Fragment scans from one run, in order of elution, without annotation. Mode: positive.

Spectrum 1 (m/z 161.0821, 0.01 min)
ABUNDANT (above 30% of base peak): [64.0722; 68.0500; 93.0452; 120.0558; 161.0823]
LESS ABUNDANT (5-30%): [54.0344; 69.0453; 79.0295; 92.0498; 95.0606; 96.0448; 111.0554; 119.0605; 121.0637; 134.0711]
LOW ABUNDANCE (below 5%): [52.0189; 67.0297; 108.0556]

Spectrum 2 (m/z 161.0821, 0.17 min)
ABUNDANT (above 30% of base peak): [68.0501; 93.0451; 120.0558; 161.0821]
LESS ABUNDANT (5-30%): [54.0345; 64.0472; 64.0508; 69.0453; 79.0295; 92.0500; 95.0607; 96.0447; 107.0606; 111.0553; 119.0605; 121.0637; 134.0715]
LOW ABUNDANCE (below 5%): [66.0345; 79.0423; 81.0451; 108.0558; 136.0506]

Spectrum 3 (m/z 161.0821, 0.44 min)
ABUNDANT (above 30% of base peak): [68.0501; 93.0451; 120.0558; 121.0640; 161.0821]
LESS ABUNDANT (5-30%): [54.0346; 69.0454; 79.0297; 92.0498; 95.0609; 96.0449; 119.0607; 134.0714]
LOW ABUNDANCE (below 5%): [66.0345; 67.0296; 78.0342; 105.0449; 107.0608; 108.0558; 111.0558; 136.0506]

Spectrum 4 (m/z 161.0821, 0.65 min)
ABUNDANT (above 30% of base peak): [68.0501; 93.0452; 120.0558; 121.0640; 161.0821]
LESS ABUNDANT (5-30%): [54.0344; 69.0453; 79.0295; 92.0497; 95.0608; 96.0448; 119.0604; 134.0713]
LOW ABUNDANCE (below 5%): [52.0190; 57.0454; 61.9101; 67.0296; 80.0501; 94.0529; 107.0605; 108.0553; 111.0555]

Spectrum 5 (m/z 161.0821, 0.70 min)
ABUNDANT (above 30% of base peak): [68.0501; 93.0452; 120.0558; 121.0638; 161.0823]
LESS ABUNDANT (5-30%): [54.0345; 67.0297; 69.0453; 79.0296; 92.0499; 95.0607; 96.0450; 108.0559; 119.0607; 134.0714]
LOW ABUNDANCE (below 5%): [64.9090; 64.9117; 80.0500; 94.0402; 107.0602; 111.0556; 136.0502]

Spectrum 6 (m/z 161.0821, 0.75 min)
ABUNDANT (above 30% of base peak): [68.0501; 93.0451; 120.0558; 161.0821]
LESS ABUNDANT (5-30%): [54.0345; 67.0296; 69.0453; 79.0296; 92.0499; 95.0607; 96.0448; 111.0556; 119.0605; 121.0637; 134.0714]
LOW ABUNDANCE (below 5%): [94.0405; 94.0527; 108.0559]

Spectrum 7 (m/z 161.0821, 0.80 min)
ABUNDANT (above 30% of base peak): [68.0500; 93.0451; 120.0557; 161.0822]
LESS ABUNDANT (5-30%): [54.0345; 69.0454; 79.0295; 92.0498; 95.0607; 96.0449; 107.0607; 108.0562; 111.0556; 119.0605; 121.0638; 134.0713]
LOW ABUNDANCE (below 5%): [57.0451; 66.0344; 67.0297; 94.0406; 105.0447; 136.0512]

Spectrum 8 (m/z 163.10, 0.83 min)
ABUNDANT (above 30% of base peak): [84.9601; 113.9638]
LESS ABUNDANT (5-30%): [72.9376; 90.9480; 112.9668; 131.9741]
LOW ABUNDANCE (below 5%): [102.9705]

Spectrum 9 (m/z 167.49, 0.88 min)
ABUNDANT (above 30% of base peak): [78.0139; 79.0217; 134.9197]
LESS ABUNDANT (5-30%): [61.0113; 62.0191; 62.9905; 71.9298; 72.9376; 89.9403; 90.9480; 114.9863; 115.9842; 116.9093; 123.9915; 134.9559; 143.9670; 150.9510; 152.9302; 157.0109]
LOW ABUNDANCE (below 5%): [102.9481; 124.9895; 144.9876]

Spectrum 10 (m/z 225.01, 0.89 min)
ABUNDANT (above 30% of base peak): [62.0191; 165.0066]
LESS ABUNDANT (5-30%): [55.9351; 61.0113; 64.0149; 71.9298; 72.9376; 90.9481; 105.9173; 118.9250; 134.9562; 136.9356; 137.0117; 146.9959; 150.9509; 155.0222; 166.0076; 179.9545; 183.0172]
LOW ABUNDANCE (below 5%): [63.0224; 89.9402; 151.9593]

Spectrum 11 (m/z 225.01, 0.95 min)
ABUNDANT (above 30% of base peak): [62.0192; 165.0066]
LESS ABUNDANT (5-30%): [55.9351; 61.0113; 64.0149; 71.9300; 72.9377; 87.9070; 90.9481; 105.9171; 118.9249; 134.9562; 136.9359; 137.0117; 146.9959; 150.9512; 151.9591; 155.0217; 166.0079; 178.9451; 179.9544; 183.0171]

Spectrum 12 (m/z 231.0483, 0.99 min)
ABUNDANT (above 30% of base peak): [85.9802]
LESS ABUNDANT (5-30%): [114.0916; 148.9701; 231.0482]
LOW ABUNDANCE (below 5%): [61.0113; 131.1177]

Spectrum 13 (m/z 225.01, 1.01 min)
ABUNDANT (above 30% of base peak): [62.0191; 137.0117; 165.0067]
LESS ABUNDANT (5-30%): [55.9351; 61.0114; 63.0225; 64.0149; 71.9298; 72.9377; 90.9481; 105.9171; 118.9251; 134.9566; 146.9960; 150.9512; 155.0223; 155.9750; 166.0078; 178.9459; 183.0172; 196.9565]
LOW ABUNDANCE (below 5%): [179.9543]

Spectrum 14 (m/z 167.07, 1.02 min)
ABUNDANT (above 30% of base peak): [79.0218; 134.9198; 157.0109; 167.0702]
LESS ABUNDANT (5-30%): [61.0113; 62.9905; 71.9298; 72.9376; 78.0139; 90.9481; 114.9865; 116.9093; 123.0441; 123.9917; 134.9559; 139.0003; 141.0161; 142.9669; 143.9672; 150.9511; 152.9303]
LOW ABUNDANCE (below 5%): [88.9529]

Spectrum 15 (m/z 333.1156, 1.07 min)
ABUNDANT (above 30% of base peak): [63.8154; 333.1153]
LESS ABUNDANT (5-30%): [62.0191; 63.8192; 70.5929; 203.3141; 242.9810]
LOW ABUNDANCE (below 5%): [52.5056]

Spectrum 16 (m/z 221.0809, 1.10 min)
ABUNDANT (above 30% of base peak): [161.0595; 175.0753; 203.0703]
LESS ABUNDANT (5-30%): [61.0112; 62.0191; 162.0629; 172.0517; 188.0463; 193.9636]
LOW ABUNDANCE (below 5%): [131.0491; 147.0803; 149.0596; 176.0791]

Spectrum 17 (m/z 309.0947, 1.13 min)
ABUNDANT (above 30% of base peak): [147.0437; 309.0934]
LESS ABUNDANT (5-30%): [63.9744; 185.0417]
LOW ABUNDANCE (below 5%): [63.9715; 69.0339; 84.9599; 86.8951; 131.8819; 136.9738; 150.9511; 294.0877]

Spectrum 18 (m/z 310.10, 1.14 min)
ABUNDANT (above 30% of base peak): [147.0439; 185.0420; 310.0970]
LESS ABUNDANT (5-30%): [131.0494; 148.0470; 294.0923]
LOW ABUNDANCE (below 5%): [151.1944]

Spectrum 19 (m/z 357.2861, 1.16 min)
ABUNDANT (above 30% of base peak): [114.0915; 227.1753; 244.2017; 340.2593; 357.2855]
LESS ABUNDANT (5-30%): [65.0128; 96.0809; 113.1073; 131.1178; 137.0597; 161.0595; 177.0543; 203.0700; 209.1645; 228.1787; 279.0999; 297.1103; 322.2489; 339.2763]
LOW ABUNDANCE (below 5%): [175.0746; 191.0699; 227.1976]

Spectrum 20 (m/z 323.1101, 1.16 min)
ABUNDANT (above 30% of base peak): [234.9890; 323.1086]
LESS ABUNDANT (5-30%): [94.0761; 147.0442; 152.8249; 158.9731; 178.9778; 216.9791; 224.1307; 228.9283; 230.9076; 232.9896; 245.9311; 246.9388; 263.9409]

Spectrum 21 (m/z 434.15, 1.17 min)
ABUNDANT (above 30% of base peak): [175.0365; 434.1490]
LESS ABUNDANT (5-30%): [176.0395]

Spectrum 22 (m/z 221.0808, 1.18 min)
ABUNDANT (above 30% of base peak): [161.0597; 175.0753; 203.0703]
LESS ABUNDANT (5-30%): [162.0631; 172.0518]
LOW ABUNDANCE (below 5%): [61.0114; 62.0192; 147.0804; 149.0594; 188.0464; 193.9629; 204.0740]

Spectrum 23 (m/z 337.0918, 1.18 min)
ABUNDANT (above 30% of base peak): [131.0492; 187.0390; 191.0703; 204.0416; 219.0652; 245.0443; 260.0678; 262.0470; 277.0705]
LESS ABUNDANT (5-30%): [161.0598; 169.0649; 189.0547; 197.0596; 215.0701; 217.0495; 218.0575; 229.0861; 231.0289; 235.0601; 243.0650; 245.0809; 247.0963]

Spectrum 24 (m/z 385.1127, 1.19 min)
ABUNDANT (above 30% of base peak): [175.0388; 180.0785; 181.0493; 187.0387; 189.0552; 191.0707; 207.0651; 208.0720; 215.0701; 217.0497; 219.0650; 229.0864; 235.0600; 243.0658; 247.0960; 257.0805; 260.0678; 275.0912; 277.0697]
LESS ABUNDANT (5-30%): [197.0602; 204.0416; 218.0559]

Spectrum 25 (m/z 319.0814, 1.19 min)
ABUNDANT (above 30% of base peak): [64.0473; 131.0492; 157.0648; 159.0443; 169.0645; 171.0439; 187.0388; 187.0748; 191.0703; 215.0343; 215.0707; 218.0573; 219.0653; 231.0654; 260.0680; 287.0550]
LESS ABUNDANT (5-30%): [83.0496; 185.0596; 197.0606; 201.0549; 245.0438; 259.0592]

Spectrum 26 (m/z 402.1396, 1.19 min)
ABUNDANT (above 30% of base peak): [275.0914]
LESS ABUNDANT (5-30%): [161.0598; 169.0651; 189.0551; 191.0699; 193.0854; 197.0593; 204.0418; 215.0698; 219.0654; 229.0863; 231.0654; 243.0643; 247.0965; 257.0815; 260.0679; 276.0948; 277.0697; 287.0544; 301.0707; 323.9089]
LOW ABUNDANCE (below 5%): [56.8899]

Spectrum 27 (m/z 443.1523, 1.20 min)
ABUNDANT (above 30% of base peak): [206.0548; 443.1503]
LESS ABUNDANT (5-30%): [113.0211; 185.0416; 189.0522; 203.0523; 249.0727; 259.0783; 412.1306; 413.1397]
LOW ABUNDANCE (below 5%): [83.0106; 84.0185; 95.0106; 96.0184; 112.0134; 126.0289; 161.0598; 199.0796; 201.0366; 207.0616; 229.7687; 383.1298]

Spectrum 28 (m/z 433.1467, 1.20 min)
ABUNDANT (above 30% of base peak): [175.0366; 191.9537]
LESS ABUNDANT (5-30%): [62.0319; 87.0034; 113.0595; 139.9449; 161.0490; 189.1343; 209.9645; 230.0088]

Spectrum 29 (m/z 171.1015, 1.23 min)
ABUNDANT (above 30% of base peak): [107.0857; 125.0961; 171.1014]
LESS ABUNDANT (5-30%): [55.0549; 67.0548; 72.0449; 81.0703; 83.0860; 89.0713; 97.1015; 109.0649; 109.1013; 125.0599; 135.0804; 153.0908]
LOW ABUNDANCE (below 5%): [79.0547; 108.0890; 111.0806; 130.9664; 148.9769]

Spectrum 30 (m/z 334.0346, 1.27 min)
ABUNDANT (above 30% of base peak): [234.9898; 246.0183]
LESS ABUNDANT (5-30%): [131.9504; 141.9711; 149.9610; 161.9610; 181.9658; 188.9844; 199.9761; 216.9792; 218.9947; 249.0051; 253.0008; 319.0107]
LOW ABUNDANCE (below 5%): [158.9739; 159.9820; 235.9925]

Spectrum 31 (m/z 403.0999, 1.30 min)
ABUNDANT (above 30% of base peak): [65.0529; 241.0474; 287.1100; 403.0994]
LESS ABUNDANT (5-30%): [185.0424; 200.2201; 240.0393; 249.2799; 394.4178]

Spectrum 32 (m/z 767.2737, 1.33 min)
ABUNDANT (above 30% of base peak): [395.1313]
LESS ABUNDANT (5-30%): [185.0420; 232.0705; 233.0783; 364.1125; 396.1344]

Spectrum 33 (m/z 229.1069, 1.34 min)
ABUNDANT (above 30% of base peak): [105.0701; 133.0648; 151.0753; 165.0909]
LESS ABUNDANT (5-30%): [81.0703; 95.0859; 107.0857; 109.0650; 123.0805; 169.0858; 179.0701; 211.0960; 229.1066]
LOW ABUNDANCE (below 5%): [79.0547; 100.1123; 101.1156; 106.0734; 134.0681; 141.0910; 152.0787; 166.0943; 167.0703]

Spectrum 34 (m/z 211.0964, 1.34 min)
ABUNDANT (above 30% of base peak): [105.0702; 151.0753]
LESS ABUNDANT (5-30%): [91.0546; 95.0859; 119.0491; 119.0857; 121.0649; 123.0805; 133.0647; 135.0805; 136.0519; 147.0805; 148.0517; 152.0787; 163.0752; 165.0908; 167.0702; 179.0702; 196.0730]
LOW ABUNDANCE (below 5%): [109.0651; 180.0773; 211.0962]

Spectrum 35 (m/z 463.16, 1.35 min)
ABUNDANT (above 30% of base peak): [205.0471]
LESS ABUNDANT (5-30%): [123.0441; 135.0416; 179.0315; 206.0510; 266.0760; 463.1588]
LOW ABUNDANCE (below 5%): [63.9089; 145.0258; 185.0417]

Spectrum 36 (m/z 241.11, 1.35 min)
ABUNDANT (above 30% of base peak): [181.0858; 192.0780]
LESS ABUNDANT (5-30%): [84.9601; 154.0624; 162.9734; 177.0546; 180.0779; 180.9842; 182.0894; 195.1016; 223.0959]
LOW ABUNDANCE (below 5%): [164.0831; 193.0819]

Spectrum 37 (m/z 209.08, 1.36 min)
ABUNDANT (above 30% of base peak): [121.0649; 149.0596; 177.0546]
LESS ABUNDANT (5-30%): [83.0496; 91.0545; 93.0701; 95.0496; 103.0546; 106.0417; 107.0494; 107.0858; 121.1013; 125.0599; 131.0492; 159.0438; 163.1482; 167.1434; 178.0586; 191.0699; 194.0573; 203.9379; 209.0806]

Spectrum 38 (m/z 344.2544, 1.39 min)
ABUNDANT (above 30% of base peak): [114.0916; 227.1753]
LESS ABUNDANT (5-30%): [89.0602; 96.0812; 131.1180; 228.1593; 244.2019; 326.2436; 327.2265]
LOW ABUNDANCE (below 5%): [214.1434]

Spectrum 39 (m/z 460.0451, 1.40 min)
ABUNDANT (above 30% of base peak): [91.0546]
LESS ABUNDANT (5-30%): [92.0581; 226.9637; 272.0135; 273.0202; 285.9922; 300.0078; 317.0115]
LOW ABUNDANCE (below 5%): [244.9746; 269.9973]

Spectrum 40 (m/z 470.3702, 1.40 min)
ABUNDANT (above 30% of base peak): [114.0915; 209.1647; 227.1752; 244.2019; 322.2484; 340.2588; 357.2858; 470.3698]
LESS ABUNDANT (5-30%): [63.9443; 63.9481; 96.0811; 113.1075; 131.1178; 226.1912; 228.1595; 228.1792; 339.2749; 358.2889; 435.3322; 452.3591; 453.3435; 454.3469]

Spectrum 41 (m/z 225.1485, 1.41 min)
ABUNDANT (above 30% of base peak): [99.0444; 149.0960]
LESS ABUNDANT (5-30%): [55.0550; 71.0497; 83.0859; 107.0858; 109.0651; 113.0962; 121.1013; 123.0806; 123.1170; 125.0963; 137.0119; 147.1169; 165.0067; 165.1271; 167.1065; 183.1379]
LOW ABUNDANCE (below 5%): [95.0859; 146.9959; 166.0076; 225.1476]

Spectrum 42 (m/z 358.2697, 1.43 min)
ABUNDANT (above 30% of base peak): [114.0915; 227.1751; 228.1593]
LESS ABUNDANT (5-30%): [64.0454; 96.0811; 131.1178; 132.1019; 209.1648; 245.1855; 340.2583; 341.2422; 358.2701]
LOW ABUNDANCE (below 5%): [69.0705; 97.0650; 115.0948; 244.2024]

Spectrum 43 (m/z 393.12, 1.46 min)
ABUNDANT (above 30% of base peak): [149.0233; 393.1157]
LESS ABUNDANT (5-30%): [71.0862; 150.0264]
LOW ABUNDANCE (below 5%): [57.0707; 69.0837; 91.0812; 166.9863; 191.8828; 318.6747; 331.0803; 355.1190]

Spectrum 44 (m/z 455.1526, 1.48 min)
ABUNDANT (above 30% of base peak): [63.9261; 63.9299; 292.0906; 293.0994; 455.1503]
LESS ABUNDANT (5-30%): [185.0422; 205.0467]
LOW ABUNDANCE (below 5%): [160.1899; 163.0391]

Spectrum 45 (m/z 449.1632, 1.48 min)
ABUNDANT (above 30% of base peak): [449.1627]
LESS ABUNDANT (5-30%): [63.9539; 333.1156; 389.1425]
LOW ABUNDANCE (below 5%): [63.9503; 105.0338; 137.0599; 161.0594; 167.0702; 169.0470; 171.0628; 193.0860; 199.0585; 301.0895; 315.1051; 333.0763; 334.1178]

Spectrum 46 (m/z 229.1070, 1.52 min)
ABUNDANT (above 30% of base peak): [105.0702; 133.0648; 151.0753; 165.0910]
LESS ABUNDANT (5-30%): [81.0704; 95.0859; 105.0339; 106.0734; 107.0858; 109.0649; 123.0805; 168.0735; 169.0861; 179.0702; 211.0965; 229.1069]
LOW ABUNDANCE (below 5%): [79.0546; 81.0341; 97.0651; 134.0680; 152.0788; 166.0941]

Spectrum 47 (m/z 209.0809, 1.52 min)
ABUNDANT (above 30% of base peak): [121.0649; 149.0596; 177.0545]
LESS ABUNDANT (5-30%): [79.0217; 93.0702; 103.0545; 106.0415; 107.0493; 107.0858; 121.1013; 131.0492; 138.0676; 145.0283; 151.1118; 159.0439; 178.0578; 185.9281; 185.9640; 191.0702; 191.1428; 203.9382; 209.0808]

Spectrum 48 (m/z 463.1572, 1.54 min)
ABUNDANT (above 30% of base peak): [205.0470]
LESS ABUNDANT (5-30%): [266.0760; 463.1580]
LOW ABUNDANCE (below 5%): [64.0051; 206.0503]

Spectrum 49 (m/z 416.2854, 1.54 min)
ABUNDANT (above 30% of base peak): [89.0601; 133.0857]

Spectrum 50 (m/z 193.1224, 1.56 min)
ABUNDANT (above 30% of base peak): [109.0650; 119.0857; 133.0648; 147.1168; 151.1117; 175.1116; 193.1223]
LESS ABUNDANT (5-30%): [57.0342; 81.0704; 83.0496; 105.0702; 107.0858; 109.1013; 123.0806; 133.1012; 135.0805; 137.0597; 137.0961; 147.0805; 160.0883; 161.0596; 165.1275]

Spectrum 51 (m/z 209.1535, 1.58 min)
ABUNDANT (above 30% of base peak): [55.0549; 83.0496; 83.0859; 107.0858; 109.1014; 121.1013; 151.1117; 167.1431; 203.9381]
LESS ABUNDANT (5-30%): [93.0701; 95.0496; 95.0857; 109.0649; 121.0648; 123.1167; 125.0962; 149.0598; 149.0963; 177.0545; 185.9278; 185.9647; 209.1546]

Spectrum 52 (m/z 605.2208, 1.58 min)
ABUNDANT (above 30% of base peak): [443.1682; 605.2198]
LESS ABUNDANT (5-30%): [64.9402; 64.9437; 185.0424; 427.1349; 442.1601]
LOW ABUNDANCE (below 5%): [419.6910]

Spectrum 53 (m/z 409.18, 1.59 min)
ABUNDANT (above 30% of base peak): [409.1838]
LOW ABUNDANCE (below 5%): [105.0338; 122.0712; 155.9954; 177.0543; 369.3645]

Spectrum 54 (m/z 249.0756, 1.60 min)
ABUNDANT (above 30% of base peak): [81.0340; 105.0338; 109.0286]
LESS ABUNDANT (5-30%): [53.0393; 69.0341; 97.0289; 99.0444; 106.0371; 123.0441; 127.0394; 249.0755]
LOW ABUNDANCE (below 5%): [79.0547; 82.0373; 85.0289; 159.0807; 187.0755; 234.0518]

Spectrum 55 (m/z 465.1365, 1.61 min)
ABUNDANT (above 30% of base peak): [303.1201]
LESS ABUNDANT (5-30%): [105.0337; 107.0494; 179.0318; 185.0419; 197.0420; 304.1242]
LOW ABUNDANCE (below 5%): [309.0938]

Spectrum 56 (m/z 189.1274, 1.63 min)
ABUNDANT (above 30% of base peak): [171.1168; 189.1274]
LESS ABUNDANT (5-30%): [69.0342; 84.0449; 105.0702; 119.0857; 133.1013; 145.1012; 147.0805; 147.1168; 156.0933; 159.1168; 161.1324; 172.1203; 174.1040]
LOW ABUNDANCE (below 5%): [105.0338; 107.0859; 131.0859; 133.0652; 143.0854; 160.0878; 161.0965]

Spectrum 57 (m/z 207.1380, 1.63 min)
ABUNDANT (above 30% of base peak): [95.0860; 123.0807; 149.0963; 189.1276; 207.1382]
LESS ABUNDANT (5-30%): [67.0549; 85.0290; 85.0654; 93.0705; 105.0703; 107.0859; 109.0652; 109.1017; 119.0858; 121.1014; 123.1170; 147.0806; 147.1170; 150.0995; 161.1326; 165.1276; 171.1169]

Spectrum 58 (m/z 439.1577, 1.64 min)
ABUNDANT (above 30% of base peak): [439.1598]
LESS ABUNDANT (5-30%): [293.1003]
LOW ABUNDANCE (below 5%): [105.0344; 149.0969; 197.9617; 263.0375; 281.0480; 294.1063; 307.0787; 333.0813; 421.1153]

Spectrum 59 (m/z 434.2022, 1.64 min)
ABUNDANT (above 30% of base peak): [71.0498; 85.0289; 129.0547]
LESS ABUNDANT (5-30%): [57.0342; 83.0496; 91.0547; 97.0288; 111.0443; 147.0652]
LOW ABUNDANCE (below 5%): [75.0447]

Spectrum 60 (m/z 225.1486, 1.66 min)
ABUNDANT (above 30% of base peak): [95.0859; 123.0806]
LESS ABUNDANT (5-30%): [67.0549; 81.0703; 85.0289; 85.0653; 93.0704; 99.0443; 107.0859; 109.0653; 113.0599; 119.0857; 121.1012; 123.1169; 135.1169; 147.1160; 149.0960; 161.1321; 165.1271; 178.1307; 189.1273; 207.1394]

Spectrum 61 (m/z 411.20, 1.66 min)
ABUNDANT (above 30% of base peak): [411.1985]
LOW ABUNDANCE (below 5%): [203.0527; 249.1436; 291.1570]

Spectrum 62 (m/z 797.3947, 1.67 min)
ABUNDANT (above 30% of base peak): [409.1836; 411.1992]
LESS ABUNDANT (5-30%): [410.1873; 412.2030]

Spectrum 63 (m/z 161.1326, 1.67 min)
ABUNDANT (above 30% of base peak): [119.0858; 161.1325]
LESS ABUNDANT (5-30%): [55.0550; 105.0703; 133.1013]
LOW ABUNDANCE (below 5%): [69.0705; 120.0890; 121.1016]

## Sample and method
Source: Euphorbiaceae
Acquired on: Q-Exactive Plus
Preparation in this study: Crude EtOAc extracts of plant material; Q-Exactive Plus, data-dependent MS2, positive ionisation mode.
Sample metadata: material: plant crude extract; extract: ethyl acetate; method: Q-Exactive Plus, ddMS2, positive mode; setting: New Caledonia
Data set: New Caledonian Euphorbiaceae part1
Repository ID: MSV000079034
